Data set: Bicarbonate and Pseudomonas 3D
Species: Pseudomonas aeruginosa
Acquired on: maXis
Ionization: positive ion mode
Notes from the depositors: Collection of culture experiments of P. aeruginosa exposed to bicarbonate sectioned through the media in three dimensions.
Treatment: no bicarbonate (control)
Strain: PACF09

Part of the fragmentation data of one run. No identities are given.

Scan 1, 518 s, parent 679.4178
184.0728 17
264.2406 4
267.1216 7
323.1865 4
325.1907 4
351.2509 4
422.2672 5
433.1835 5
529.3090 5
679.4178 100

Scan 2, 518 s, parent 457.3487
123.0788 7
148.0708 7
151.0806 7
183.0831 6
254.2866 8
388.2557 6
454.4889 8
455.5063 10
455.8076 7
457.3527 100

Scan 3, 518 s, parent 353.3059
95.0796 38
117.0759 37
125.0005 78
147.1000 39
159.0708 51
161.1369 36
184.0767 100
230.1401 68
264.2757 51
335.2992 58

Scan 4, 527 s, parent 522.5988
107.0531 8
110.1042 8
113.0100 9
184.0731 13
211.0875 9
248.2588 9
270.3153 20
381.3539 8
383.3596 9
522.5974 100

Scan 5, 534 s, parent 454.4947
102.0670 13
123.1403 13
131.0822 11
156.1332 11
165.1215 12
209.1298 13
226.2477 14
254.2875 16
436.4866 18
454.4965 100

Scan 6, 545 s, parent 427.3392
86.0972 11
95.0864 22
98.0962 11
124.0913 13
146.0847 13
223.1571 12
324.3214 22
390.3315 11
424.5038 11
427.3419 100

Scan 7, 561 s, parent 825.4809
126.0539 11
184.0734 100
206.0529 14
288.9828 15
289.9987 10
303.9868 13
305.9802 72
306.9816 11
726.5557 13
825.4843 31

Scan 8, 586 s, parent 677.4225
181.0499 12
253.0645 10
279.0840 15
280.0936 27
505.2726 15
566.3013 10
617.4031 29
618.4092 23
675.6759 11
677.4260 100

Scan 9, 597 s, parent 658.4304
228.1349 7
246.1528 7
274.1455 17
292.1548 21
293.1559 6
310.1678 6
486.2845 5
546.3066 7
598.4088 21
658.4302 100

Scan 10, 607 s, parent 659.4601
99.1125 17
173.0805 16
205.1079 27
264.2582 17
269.1477 17
466.3459 19
488.3159 20
599.4388 24
600.4423 33
659.4591 100

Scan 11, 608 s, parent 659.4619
94.0744 18
132.1019 20
178.1205 21
260.1636 17
334.1154 15
381.2829 16
465.3346 14
548.3370 17
599.4362 28
659.4626 100

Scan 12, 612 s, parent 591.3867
211.0673 17
213.0751 25
214.0793 10
405.1886 12
479.2573 22
480.2612 16
589.3891 11
589.4293 11
589.4856 10
591.3885 100

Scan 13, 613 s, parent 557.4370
86.0951 12
105.0692 11
200.0743 12
233.2212 12
282.2815 14
284.2689 12
483.5175 12
554.4026 19
555.5668 15
557.4439 100

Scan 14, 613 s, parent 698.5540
85.1038 16
181.0478 23
184.0731 40
209.0828 35
253.0701 100
254.0757 21
279.0811 16
292.1283 15
309.1366 36
341.0138 22

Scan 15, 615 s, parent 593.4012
109.1031 13
173.1484 14
193.0475 16
213.0777 31
299.3172 13
310.3081 19
481.2714 14
533.3807 20
591.3852 60
593.4014 100

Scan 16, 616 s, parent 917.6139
415.1737 100
416.1802 28
471.2386 62
527.2996 94
528.2982 64
581.2388 77
582.2378 38
583.3635 37
637.3007 54
693.3676 37

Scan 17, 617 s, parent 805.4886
184.0733 100
259.0668 19
415.1739 23
416.1849 21
471.2358 31
527.2997 49
583.3487 19
622.5045 23
745.4849 20
749.5004 18

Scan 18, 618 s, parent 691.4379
184.0737 14
251.0949 32
252.0947 10
519.2942 12
549.4910 16
579.3182 11
632.4269 16
688.4712 26
689.4787 17
691.4374 100

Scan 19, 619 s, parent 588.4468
167.0753 27
177.0873 23
193.0516 34
195.0643 19
211.0612 51
213.0766 100
214.0764 24
250.1791 25
253.0708 24
269.1382 24

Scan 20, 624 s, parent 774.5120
97.1025 14
133.0903 12
181.0558 13
184.0744 100
271.0741 12
295.1214 17
311.3150 11
334.1650 11
759.5775 12
774.5118 60

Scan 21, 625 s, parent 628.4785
101.0731 26
132.1043 13
166.1148 14
179.0697 19
183.1292 13
196.7791 13
197.0807 16
225.0759 100
281.1382 26
411.2798 19

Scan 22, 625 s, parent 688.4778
233.0833 22
251.0917 100
252.0936 22
269.1029 50
308.1472 17
325.1691 22
628.4596 17
685.4379 33
686.4479 36
688.4781 91

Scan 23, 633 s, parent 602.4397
133.0654 12
179.0705 18
207.0656 20
225.0781 40
226.0796 17
243.0874 12
281.1383 21
490.3151 23
600.4178 17
602.4395 100

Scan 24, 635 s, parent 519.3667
97.1024 5
166.0860 6
270.2790 11
270.3163 9
271.2831 7
284.2980 8
407.2411 33
408.2397 6
473.4122 5
519.3660 100

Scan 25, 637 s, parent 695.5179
256.1347 20
274.1454 40
292.1534 13
302.1363 14
320.1496 100
321.1518 23
376.2136 14
394.2180 16
607.3902 13
663.4440 14

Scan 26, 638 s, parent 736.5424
164.0092 19
184.0723 100
187.0774 13
508.9784 15
551.3273 22
597.4859 16
607.4037 14
673.4782 14
733.4808 35
734.4987 21

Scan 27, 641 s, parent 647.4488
135.1208 10
155.0646 10
182.0621 10
229.1559 11
256.0731 9
264.2649 11
535.3239 21
536.3255 11
645.4710 15
647.4476 100

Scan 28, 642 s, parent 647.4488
146.0962 9
189.1411 7
205.1135 8
313.2635 8
389.4156 8
423.1927 12
535.3224 28
644.5418 8
645.4811 10
647.4490 100

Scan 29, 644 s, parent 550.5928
226.2560 27
266.2804 23
282.2768 24
282.3093 24
363.1736 27
419.2320 19
441.2146 20
497.2747 67
497.3852 20
550.5945 100

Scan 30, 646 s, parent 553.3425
226.2554 25
255.2867 22
267.2662 24
311.3172 25
441.2162 22
497.2820 100
498.2813 31
550.5939 82
550.6245 73
551.6020 67
